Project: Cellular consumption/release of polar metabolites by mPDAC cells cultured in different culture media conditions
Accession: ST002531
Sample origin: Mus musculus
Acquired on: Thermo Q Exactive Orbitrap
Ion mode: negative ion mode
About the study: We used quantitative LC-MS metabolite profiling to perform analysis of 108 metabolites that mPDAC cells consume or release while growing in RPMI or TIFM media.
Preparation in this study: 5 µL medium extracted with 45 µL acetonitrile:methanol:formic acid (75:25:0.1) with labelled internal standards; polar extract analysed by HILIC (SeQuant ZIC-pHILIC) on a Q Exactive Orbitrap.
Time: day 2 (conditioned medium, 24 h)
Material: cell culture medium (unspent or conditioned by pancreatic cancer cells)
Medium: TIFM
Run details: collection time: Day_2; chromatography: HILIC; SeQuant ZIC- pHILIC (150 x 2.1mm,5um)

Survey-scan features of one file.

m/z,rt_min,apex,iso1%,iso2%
133.058,7.14,1.2e5,-,-
150.018,7.14,1.1e5,-,-
133.060,7.14,1.0e5,-,-
229.042,7.14,6.4e4,-,-
128.056,7.14,5.6e4,-,-
121.005,7.14,3.4e4,-,-
133.070,7.14,3.3e4,-,-
297.156,7.14,2.1e4,-,-
212.019,7.16,4.5e4,-,-
523.383,7.16,3.5e4,-,-
255.983,7.16,2.6e4,-,-
366.987,7.16,2.3e4,-,-
82.030,7.16,2.0e4,-,-
129.034,7.18,1.4e5,-,-
279.062,7.18,1.4e5,-,-
384.998,7.18,1.1e5,-,-
284.079,7.18,1.0e5,-,-
141.987,7.18,6.1e4,-,-
196.912,7.18,3.9e4,-,-
190.011,7.18,3.5e4,-,-
753.657,7.18,3.5e4,-,-
339.203,7.18,3.2e4,-,-
464.213,7.18,2.7e4,-,-
350.364,7.18,2.5e4,-,-
85.204,7.18,2.1e4,-,-
329.090,7.18,2.1e4,-,-
211.733,7.18,2.1e4,-,-
97.521,7.18,2.0e4,-,-
288.086,7.20,9.4e4,-,-
325.187,7.20,4.9e4,-,-
218.006,7.20,4.8e4,-,-
380.981,7.20,4.4e4,-,-
553.717,7.20,4.0e4,-,-
309.024,7.20,2.7e4,-,-
242.963,7.20,2.7e4,-,-
271.321,7.20,2.7e4,-,-
188.420,7.20,2.6e4,-,-
115.004,7.20,2.4e4,-,-
167.026,7.20,2.0e4,-,-
128.049,7.22,1.4e5,-,-
267.113,7.22,1.4e5,-,-
128.021,7.22,1.4e5,-,-
201.115,7.22,1.1e5,-,-
423.941,7.22,7.0e4,-,-
354.145,7.22,6.4e4,-,-
155.035,7.22,5.4e4,-,-
79.031,7.22,4.8e4,-,-
662.396,7.22,3.6e4,-,-
334.964,7.22,3.4e4,-,-
217.036,7.22,2.7e4,-,-
119.313,7.22,2.0e4,-,-
109.795,7.22,1.9e4,-,-
133.059,7.24,1.3e5,-,-
134.050,7.24,9.1e4,-,-
133.067,7.24,7.5e4,-,-
159.494,7.24,5.6e4,-,-
133.037,7.24,5.4e4,-,-
123.298,7.24,3.3e4,-,-
159.435,7.24,2.9e4,-,-
89.206,7.24,2.2e4,-,-
113.226,7.24,2.0e4,-,-
297.000,7.26,1.1e5,-,-
349.128,7.26,9.9e4,-,-
309.017,7.26,9.3e4,-,-
196.905,7.26,8.6e4,-,-
128.053,7.26,6.0e4,-,-
201.041,7.26,3.8e4,-,-
243.083,7.26,3.3e4,-,-
361.970,7.26,3.2e4,-,-
381.978,7.26,3.0e4,-,-
142.984,7.26,2.8e4,-,-
371.124,7.26,2.2e4,-,-
162.539,7.26,2.1e4,-,-
135.972,7.28,2.1e5,-,-
224.025,7.28,1.3e5,-,-
196.024,7.28,7.3e4,-,-
228.971,7.28,5.8e4,-,-
80.976,7.28,3.9e4,-,-
125.901,7.28,3.2e4,-,-
159.552,7.28,2.7e4,-,-
128.024,7.30,9.3e4,-,-
256.088,7.30,5.6e4,-,-
406.956,7.30,2.0e4,-,-
91.013,7.34,2.5e4,-,-
107.017,7.34,2.4e4,-,-
230.969,7.34,2.0e4,-,-
194.098,7.36,6.6e4,-,-
143.917,7.36,5.9e4,-,-
163.083,7.36,4.8e4,-,-
256.929,7.36,2.0e4,-,-
361.041,7.38,1.1e5,-,-
190.957,7.38,4.2e4,-,-
128.981,7.38,3.4e4,-,-
220.962,7.38,3.2e4,-,-
193.301,7.38,2.2e4,-,-
84.991,7.40,1.6e5,-,-
112.986,7.40,9.5e4,-,-
151.064,7.40,6.7e4,-,-
136.041,7.40,4.6e4,-,-
244.961,7.40,3.0e4,-,-
